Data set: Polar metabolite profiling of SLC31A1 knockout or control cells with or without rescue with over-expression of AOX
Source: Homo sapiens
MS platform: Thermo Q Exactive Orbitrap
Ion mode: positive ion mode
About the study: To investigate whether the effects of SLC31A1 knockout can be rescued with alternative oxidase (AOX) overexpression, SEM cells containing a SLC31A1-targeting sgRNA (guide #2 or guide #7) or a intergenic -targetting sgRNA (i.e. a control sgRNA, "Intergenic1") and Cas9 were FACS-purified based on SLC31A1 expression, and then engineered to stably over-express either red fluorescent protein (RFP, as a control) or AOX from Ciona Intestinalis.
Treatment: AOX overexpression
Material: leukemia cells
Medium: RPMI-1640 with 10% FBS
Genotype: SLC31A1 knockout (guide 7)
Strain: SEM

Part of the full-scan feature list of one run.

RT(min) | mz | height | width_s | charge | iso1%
18.25 | 648.818 | 3.4e5 | 12 | - | -
18.25 | 732.799 | 2.9e5 | 13 | - | -
18.25 | 630.780 | 2.7e5 | 13 | - | -
18.25 | 714.762 | 2.7e5 | 13 | - | -
18.25 | 652.764 | 2.7e5 | 9 | - | -
18.25 | 608.776 | 2.5e5 | 13 | - | -
18.25 | 816.781 | 1.9e5 | 13 | - | -
18.25 | 710.815 | 1.9e5 | 10 | - | -
18.25 | 838.757 | 1.8e5 | 10 | - | -
18.25 | 922.745 | 1.6e5 | 10 | - | -
18.25 | 798.743 | 1.5e5 | 9 | - | -
18.25 | 780.705 | 1.4e5 | 9 | - | -
18.25 | 776.759 | 1.3e5 | 9 | - | -
18.25 | 860.740 | 9.3e4 | 12 | - | -
18.25 | 726.787 | 9.2e4 | 16 | - | -
18.25 | 883.755 | 8.6e4 | 6 | - | -
18.25 | 195.088 | 7.1e4 | 9 | - | -
18.25 | 458.874 | 6.0e4 | 19 | - | -
18.25 | 970.658 | 5.5e4 | 21 | - | -
18.27 | 692.778 | 2.9e5 | 12 | - | -
18.27 | 140.971 | 2.6e5 | 62 | - | -
18.27 | 436.839 | 2.0e5 | 15 | - | -
18.27 | 464.817 | 1.3e5 | 10 | - | -
18.27 | 420.318 | 9.7e4 | 114 | - | -
18.27 | 374.891 | 9.0e4 | 15 | - | -
18.27 | 916.736 | 6.6e4 | 15 | - | -
18.27 | 202.180 | 4.4e4 | 105 | - | -
18.29 | 584.756 | 3.0e5 | 18 | - | -
18.29 | 330.876 | 2.8e5 | 16 | - | -
18.29 | 144.921 | 2.6e5 | 7 | - | -
18.29 | 708.753 | 1.6e5 | 10 | - | -
18.29 | 170.096 | 1.3e5 | 118 | - | -
18.29 | 820.727 | 1.2e5 | 10 | - | -
18.29 | 770.751 | 1.0e5 | 12 | - | -
18.29 | 938.719 | 9.1e4 | 6 | - | -
18.29 | 226.910 | 9.0e4 | 13 | - | -
18.29 | 230.908 | 5.3e4 | 15 | - | -
18.29 | 136.076 | 3.7e4 | 36 | - | -
18.32 | 518.786 | 3.2e5 | 18 | - | -
18.32 | 624.772 | 1.7e5 | 15 | - | -
18.32 | 690.715 | 1.4e5 | 12 | - | -
18.32 | 748.768 | 1.2e5 | 15 | - | -
18.32 | 624.746 | 1.1e5 | 13 | - | -
18.32 | 668.738 | 9.8e4 | 15 | - | -
18.32 | 854.733 | 8.5e4 | 9 | - | -
18.32 | 452.814 | 7.6e4 | 17 | - | -
18.32 | 332.894 | 7.4e4 | 16 | - | -
18.32 | 836.696 | 7.3e4 | 13 | - | -
18.32 | 792.733 | 7.2e4 | 7 | - | -
18.32 | 666.791 | 5.8e4 | 11 | - | -
18.32 | 644.779 | 4.9e4 | 6 | - | -
18.32 | 504.837 | 4.4e4 | 7 | - | -
18.34 | 496.830 | 3.4e5 | 20 | - | -
18.34 | 580.811 | 1.8e5 | 21 | - | -
18.34 | 686.770 | 1.8e5 | 15 | - | -
18.34 | 664.793 | 1.7e5 | 26 | - | -
18.34 | 646.755 | 1.6e5 | 13 | - | -
18.34 | 562.773 | 1.6e5 | 14 | - | -
18.34 | 602.794 | 1.6e5 | 23 | - | -
18.34 | 832.754 | 1.0e5 | 13 | - | -
18.34 | 730.737 | 9.7e4 | 18 | - | -
18.34 | 752.714 | 9.1e4 | 10 | - | -
18.34 | 954.689 | 8.6e4 | 15 | - | -
18.34 | 586.754 | 6.0e4 | 8 | - | -
18.34 | 520.785 | 5.7e4 | 27 | - | -
18.34 | 330.863 | 5.6e4 | 20 | - | -
18.34 | 174.076 | 5.1e4 | 105 | - | -
18.34 | 393.289 | 5.0e4 | 107 | - | -
18.34 | 774.697 | 4.8e4 | 10 | - | -
18.34 | 399.249 | 4.8e4 | 104 | - | -
18.34 | 582.809 | 4.4e4 | 12 | - | -
18.34 | 892.690 | 4.2e4 | 7 | - | -
18.37 | 456.811 | 3.3e5 | 21 | - | -
18.37 | 80.954 | 2.9e5 | 29 | - | -
18.37 | 558.828 | 2.5e5 | 21 | - | -
18.37 | 540.795 | 2.2e5 | 18 | - | -
18.37 | 600.731 | 1.7e5 | 27 | - | -
18.37 | 352.844 | 1.1e5 | 20 | - | -
18.37 | 480.791 | 1.0e5 | 20 | - | -
18.37 | 144.935 | 1.0e5 | 20 | - | -
18.37 | 166.097 | 1.0e5 | 115 | - | -
18.37 | 160.893 | 8.1e4 | 15 | - | -
18.37 | 75.055 | 6.4e4 | 20 | - | -
18.37 | 175.090 | 4.6e4 | 104 | - | -
18.37 | 852.672 | 4.2e4 | 27 | - | -
18.37 | 314.890 | 3.9e4 | 18 | - | -
18.39 | 434.829 | 3.2e5 | 24 | - | -
18.39 | 144.922 | 3.2e5 | 12 | - | -
18.39 | 518.812 | 1.9e5 | 27 | - | -
18.39 | 414.819 | 1.7e5 | 20 | - | -
18.39 | 596.785 | 1.4e5 | 21 | - | -
18.39 | 618.764 | 1.3e5 | 24 | - | -
18.39 | 724.728 | 1.0e5 | 26 | - | -
18.39 | 290.910 | 9.8e4 | 27 | - | -
18.39 | 786.726 | 9.1e4 | 23 | - | -
18.39 | 496.766 | 8.8e4 | 23 | - | -
18.39 | 706.690 | 7.5e4 | 15 | - | -
18.39 | 684.707 | 7.1e4 | 29 | - | -
18.39 | 932.712 | 6.2e4 | 23 | - | -
18.39 | 814.719 | 5.8e4 | 27 | - | -
18.39 | 830.692 | 5.3e4 | 17 | - | -
18.39 | 656.694 | 4.2e4 | 21 | - | -
18.39 | 79.990 | 4.2e4 | 18 | - | -
18.39 | 602.730 | 3.5e4 | 26 | - | -
18.39 | 626.747 | 3.2e4 | 14 | - | -
18.42 | 534.761 | 1.7e5 | 24 | - | -
18.42 | 472.785 | 1.6e5 | 21 | - | -
18.42 | 160.895 | 1.1e5 | 21 | - | -
18.42 | 556.765 | 1.1e5 | 21 | - | -
18.42 | 640.746 | 1.1e5 | 21 | - | -
18.42 | 578.748 | 1.0e5 | 26 | - | -
18.42 | 346.849 | 9.9e4 | 21 | - | -
18.42 | 662.729 | 9.1e4 | 29 | - | -
18.42 | 528.778 | 7.2e4 | 17 | - | -
18.42 | 150.027 | 6.5e4 | 30 | - | -
18.42 | 808.708 | 5.6e4 | 21 | - | -
18.42 | 512.740 | 5.5e4 | 18 | - | -
18.42 | 762.680 | 5.3e4 | 20 | - | -
18.42 | 700.682 | 5.3e4 | 21 | - | -
18.42 | 474.847 | 5.0e4 | 17 | - | -
18.42 | 250.051 | 5.0e4 | 27 | - | -
18.42 | 498.829 | 4.8e4 | 18 | - | -
18.42 | 458.809 | 4.8e4 | 12 | - | -
18.42 | 138.055 | 4.8e4 | 32 | - | -
18.42 | 722.664 | 4.7e4 | 21 | - | -
18.42 | 436.826 | 4.6e4 | 20 | - | -
18.42 | 768.689 | 4.4e4 | 27 | - | -
18.42 | 948.677 | 4.2e4 | 20 | - | -
18.42 | 246.881 | 3.8e4 | 23 | - | -
18.42 | 429.238 | 3.4e4 | 32 | - | -
18.42 | 170.118 | 3.3e4 | 98 | - | -
18.45 | 366.820 | 2.8e5 | 20 | - | -
18.45 | 244.883 | 2.3e5 | 20 | - | -
18.45 | 412.846 | 2.1e5 | 23 | - | -
18.45 | 284.875 | 1.7e5 | 23 | - | -
18.45 | 240.886 | 1.7e5 | 23 | - | -
18.45 | 450.803 | 1.6e5 | 21 | - | -
18.45 | 144.881 | 1.1e5 | 14 | - | -
18.45 | 218.866 | 1.1e5 | 17 | - | -
18.45 | 171.138 | 9.3e4 | 108 | - | -
18.45 | 634.738 | 9.1e4 | 17 | - | -
18.45 | 420.331 | 8.3e4 | 97 | - | -
18.45 | 594.723 | 7.9e4 | 15 | - | -
18.45 | 696.736 | 7.4e4 | 17 | - | -
18.45 | 144.937 | 6.6e4 | 17 | - | -
18.45 | 122.945 | 6.3e4 | 24 | - | -
18.45 | 138.919 | 5.6e4 | 23 | - | -
18.45 | 444.794 | 5.4e4 | 14 | - | -
18.45 | 239.148 | 4.9e4 | 105 | - | -
18.45 | 100.087 | 4.7e4 | 23 | - | -
18.45 | 514.802 | 4.6e4 | 17 | - | -
18.45 | 222.917 | 4.5e4 | 41 | - | -
18.45 | 86.060 | 4.4e4 | 80 | - | -
18.45 | 818.676 | 4.2e4 | 14 | - | -
18.45 | 144.915 | 4.1e4 | 20 | - | -
18.45 | 137.071 | 3.8e4 | 101 | - | -
18.45 | 147.929 | 3.6e4 | 14 | - | -
18.45 | 490.822 | 3.3e4 | 15 | - | -
18.45 | 228.232 | 3.2e4 | 98 | - | -
18.47 | 494.767 | 3.6e5 | 26 | - | -
18.47 | 328.865 | 3.1e5 | 23 | - | -
18.47 | 298.813 | 2.7e5 | 15 | - | -
18.47 | 324.829 | 2.5e5 | 18 | - | -
18.47 | 510.741 | 1.7e5 | 18 | - | -
18.47 | 574.803 | 1.6e5 | 20 | - | -
18.47 | 444.769 | 1.6e5 | 18 | - | -
18.47 | 144.932 | 1.6e5 | 33 | - | -
18.47 | 428.819 | 1.5e5 | 17 | - | -
18.47 | 260.857 | 1.3e5 | 18 | - | -
18.47 | 680.762 | 1.3e5 | 24 | - | -
18.47 | 344.838 | 1.2e5 | 18 | - | -
18.47 | 164.898 | 1.0e5 | 23 | - | -
18.47 | 612.756 | 8.4e4 | 17 | - | -
18.47 | 382.794 | 8.2e4 | 15 | - | -
18.47 | 740.702 | 8.0e4 | 18 | - | -
18.47 | 746.712 | 7.7e4 | 27 | - | -
18.47 | 368.818 | 7.4e4 | 12 | - | -
18.47 | 340.802 | 7.0e4 | 12 | - | -
18.47 | 590.776 | 6.7e4 | 20 | - | -
18.47 | 886.682 | 6.6e4 | 26 | - | -
18.47 | 466.776 | 6.5e4 | 15 | - | -
18.47 | 156.945 | 6.3e4 | 40 | - | -
18.47 | 151.096 | 6.1e4 | 98 | - | -
18.47 | 780.716 | 6.0e4 | 20 | - | -
18.47 | 536.759 | 5.8e4 | 23 | - | -
18.47 | 526.715 | 5.2e4 | 17 | - | -
18.47 | 238.891 | 4.2e4 | 11 | - | -
18.47 | 576.800 | 4.2e4 | 14 | - | -
18.47 | 474.783 | 4.1e4 | 18 | - | -
18.47 | 160.060 | 4.1e4 | 99 | - | -
18.47 | 430.818 | 4.0e4 | 15 | - | -
18.47 | 176.092 | 3.9e4 | 98 | - | -
18.47 | 384.792 | 3.8e4 | 8 | - | -
18.47 | 566.706 | 3.7e4 | 9 | - | -
18.47 | 178.035 | 3.7e4 | 42 | - | -
18.47 | 141.066 | 3.6e4 | 96 | - | -
18.47 | 266.851 | 3.1e4 | 15 | - | -
18.50 | 404.776 | 1.7e5 | 17 | - | -
18.50 | 512.804 | 1.6e5 | 20 | - | -
18.50 | 702.745 | 1.4e5 | 23 | - | -
